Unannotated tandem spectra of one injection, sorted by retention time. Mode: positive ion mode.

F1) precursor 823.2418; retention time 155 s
mz Height
420.1061 3
429.1108 1
779.1953 2
802.2702 2
805.2313 3
811.7261 2
820.2359 5
820.7344 9
821.2434 9
823.2397 100

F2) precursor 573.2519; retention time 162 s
mz Height
177.0538 4
181.0510 28
182.0512 5
230.0980 3
267.1268 4
271.0633 3
297.1617 3
355.1210 3
393.1924 5
573.2537 100

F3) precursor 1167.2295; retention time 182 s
mz Height
177.0571 29
260.0706 30
287.0541 100
288.0584 18
353.0870 60
463.0870 35
639.1177 11
815.1658 17
991.2042 11
1167.2283 15

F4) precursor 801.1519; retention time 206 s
mz Height
461.0875 33
651.0996 99
652.1047 32
663.1000 38
681.1095 100
682.1104 32
705.1103 58
747.1182 41
765.1315 59
783.1411 59

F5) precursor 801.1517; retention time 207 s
mz Height
461.0921 44
651.0998 92
652.1039 53
663.0960 41
681.1047 100
682.1115 35
705.1075 60
747.1182 35
765.1302 67
783.1387 46

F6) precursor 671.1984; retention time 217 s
mz Height
137.0593 10
355.0821 100
356.0830 20
357.0870 5
491.1338 30
492.1384 6
509.1446 56
510.1484 17
511.1591 5
671.1895 9

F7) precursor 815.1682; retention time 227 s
mz Height
177.0555 22
260.0691 23
271.0624 4
287.0564 100
288.0591 18
301.0709 5
331.0788 4
353.0868 10
463.0878 6
464.0953 4

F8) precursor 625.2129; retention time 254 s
mz Height
177.0552 4
393.9735 4
475.9916 3
477.9891 6
540.0066 15
558.0187 3
622.0288 100
623.0306 24

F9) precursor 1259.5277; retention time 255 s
mz Height
145.0495 17
435.3248 8
453.3353 18
565.1765 89
566.1769 24
567.1799 8
717.3500 15
1083.5127 12
1084.5033 7
1259.5295 100

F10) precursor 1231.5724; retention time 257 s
mz Height
145.0504 80
205.1594 16
395.2939 16
407.3330 23
423.3265 24
435.3274 79
436.3305 24
453.3366 100
454.3399 31
597.3769 20

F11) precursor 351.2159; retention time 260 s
mz Height
213.0673 5
305.0918 13
319.0710 5
331.1104 5
333.0887 82
334.0949 24
335.0960 6
349.1194 100
349.1984 4
351.2138 8

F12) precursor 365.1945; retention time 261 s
mz Height
95.0848 1
105.0720 1
123.0811 1
211.0626 1
221.1144 1
345.2321 1
346.2225 1
362.2417 1
363.2412 3
365.1938 100

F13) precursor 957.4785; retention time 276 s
mz Height
129.0558 13
147.0661 19
393.3170 17
411.3279 14
437.3421 34
439.3230 29
455.3534 55
456.3579 14
457.3321 100
458.3349 30

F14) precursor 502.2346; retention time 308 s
mz Height
95.0865 7
120.0451 18
121.0297 4
123.0431 6
162.0560 100
163.0576 19
194.1203 10
281.1320 5
347.1527 5
499.2919 5

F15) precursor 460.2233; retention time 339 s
mz Height
91.0553 6
117.0695 17
119.0846 6
120.0450 100
121.0552 9
123.0442 10
177.0927 6
194.1187 11
239.1176 14
457.2625 6

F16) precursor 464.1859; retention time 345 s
mz Height
105.0342 73
117.0702 8
224.1077 45
274.0839 13
385.1910 27
407.1734 100
408.1777 15
423.1387 7
441.1495 8
464.1872 7

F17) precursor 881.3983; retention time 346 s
mz Height
437.1942 60
438.1974 15
467.1946 100
468.1982 31
469.2020 5

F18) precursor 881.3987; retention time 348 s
mz Height
437.1942 50
438.1974 12
467.1953 100
468.1974 29
469.2013 6

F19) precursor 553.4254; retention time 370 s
mz Height
95.0869 15
133.1016 15
145.1027 14
147.1173 12
159.1179 19
171.1181 14
173.1337 15
185.1332 14
369.2794 14
553.4246 100

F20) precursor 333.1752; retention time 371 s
mz Height
97.9670 6
110.9742 8
128.9875 8
146.9967 13
189.0445 5
259.1238 8
315.1645 51
316.1633 7
331.1397 5
333.1750 100

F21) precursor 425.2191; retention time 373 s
mz Height
159.1157 7
193.0837 11
195.0977 11
237.1116 9
315.1643 46
333.1754 100
334.1795 18
351.1859 48
352.1859 8
425.2149 9

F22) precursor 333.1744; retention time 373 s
mz Height
110.9760 13
123.0810 8
128.9876 8
146.9979 10
147.1142 6
167.0668 7
175.0285 7
315.0534 7
315.1646 54
333.1737 100

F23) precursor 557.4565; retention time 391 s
mz Height
95.0867 7
119.0859 7
161.1332 7
173.1339 8
175.1476 8
317.2495 7
415.3583 6
521.4330 11
539.4468 11
557.4559 100

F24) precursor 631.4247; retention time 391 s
mz Height
317.1806 37
318.1817 7
335.1904 100
336.1943 22
337.1962 4
353.2017 93
354.2050 19
355.2040 4
371.2099 3

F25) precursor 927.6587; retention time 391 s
mz Height
317.1796 20
335.1910 100
336.1954 16
341.2050 10
353.1998 92
354.2033 21
595.4038 42
596.4075 17
613.4128 20
631.4249 25

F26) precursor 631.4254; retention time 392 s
mz Height
181.0849 5
317.1791 39
318.1822 6
335.1914 100
336.1938 22
337.1875 5
353.2014 83
354.2084 13
355.2019 5
371.2133 5

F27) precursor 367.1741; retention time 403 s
mz Height
111.0439 7
135.0855 6
135.1183 5
139.0063 6
165.0896 8
237.1087 9
319.2646 6
347.2587 67
348.2614 16
365.2689 100

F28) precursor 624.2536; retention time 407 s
mz Height
475.9973 3
477.9907 6
540.0072 12
622.0291 100

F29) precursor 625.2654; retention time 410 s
mz Height
477.9923 5
540.0079 15
552.2371 10
558.0153 4
579.2549 5
581.2758 9
622.0287 100
623.0323 30
623.2520 5
625.2650 37

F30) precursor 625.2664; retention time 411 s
mz Height
477.9881 4
540.0069 14
552.2365 14
553.2394 6
558.0162 6
579.2632 5
581.2767 11
622.0287 100
623.0334 26
625.2651 38

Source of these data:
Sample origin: Ceratotherium simum simum
MS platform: maXis
Preparation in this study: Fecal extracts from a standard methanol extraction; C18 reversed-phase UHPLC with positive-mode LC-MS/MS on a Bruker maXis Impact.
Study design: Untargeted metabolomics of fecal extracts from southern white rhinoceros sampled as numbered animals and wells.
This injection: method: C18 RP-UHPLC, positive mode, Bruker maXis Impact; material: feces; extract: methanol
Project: SD Zoo - TheWilds - Maxis
MassIVE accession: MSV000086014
